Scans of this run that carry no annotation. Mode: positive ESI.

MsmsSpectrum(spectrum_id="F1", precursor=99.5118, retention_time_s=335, productMz=[97.010,98.008,88.022,88.006,79.998,78.999], rel_int=[1.00,0.21,0.19,0.11,0.10,0.09])

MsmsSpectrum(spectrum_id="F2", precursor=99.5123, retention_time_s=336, productMz=[97.009,88.005,97.023,98.007], rel_int=[1.00,0.57,0.45,0.41])

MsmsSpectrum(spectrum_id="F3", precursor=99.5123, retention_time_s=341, productMz=[97.010,78.991,74.933], rel_int=[1.00,0.16,0.08])

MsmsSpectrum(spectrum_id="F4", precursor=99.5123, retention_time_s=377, productMz=[97.009,88.005,88.023,98.006], rel_int=[1.00,0.16,0.16,0.09])

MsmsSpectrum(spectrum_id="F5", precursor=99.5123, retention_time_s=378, productMz=[97.009,79.000,88.005,97.028,80.973], rel_int=[1.00,0.36,0.31,0.15,0.07])

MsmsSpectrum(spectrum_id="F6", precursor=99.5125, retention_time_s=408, productMz=[97.009,98.006,88.002,89.000,79.001], rel_int=[1.00,0.33,0.19,0.11,0.11])

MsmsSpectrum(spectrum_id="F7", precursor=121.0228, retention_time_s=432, productMz=[105.069,97.006,103.053,106.070,89.000,78.930,114.978], rel_int=[1.00,0.19,0.14,0.13,0.08,0.05,0.05])

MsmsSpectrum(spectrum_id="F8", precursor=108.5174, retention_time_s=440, productMz=[108.519,88.004,86.507,97.006,95.508], rel_int=[1.00,0.17,0.15,0.15,0.12])

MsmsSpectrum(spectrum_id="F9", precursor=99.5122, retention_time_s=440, productMz=[97.010,88.005,98.007,91.964], rel_int=[1.00,0.15,0.15,0.10])

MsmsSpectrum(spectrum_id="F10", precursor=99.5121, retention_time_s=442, productMz=[97.010,88.007,78.997,96.008,87.006,97.890], rel_int=[1.00,0.39,0.15,0.12,0.12,0.09])

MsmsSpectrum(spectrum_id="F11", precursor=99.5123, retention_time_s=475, productMz=[97.010,88.004,92.951], rel_int=[1.00,0.09,0.07])

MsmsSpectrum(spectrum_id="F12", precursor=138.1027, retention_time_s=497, productMz=[138.100,118.964,126.023,122.082,120.080,122.062,97.069], rel_int=[1.00,0.14,0.12,0.11,0.10,0.08,0.08])

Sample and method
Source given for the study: Escherichia coli
MS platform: maXis 4G
Study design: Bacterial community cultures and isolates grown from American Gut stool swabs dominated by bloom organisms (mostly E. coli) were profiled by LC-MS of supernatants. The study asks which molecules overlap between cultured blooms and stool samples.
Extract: solid-phase extraction, methanol eluate
Material: culture supernatant
Medium: tryptic soy broth
Project: AMG Bloom Attack
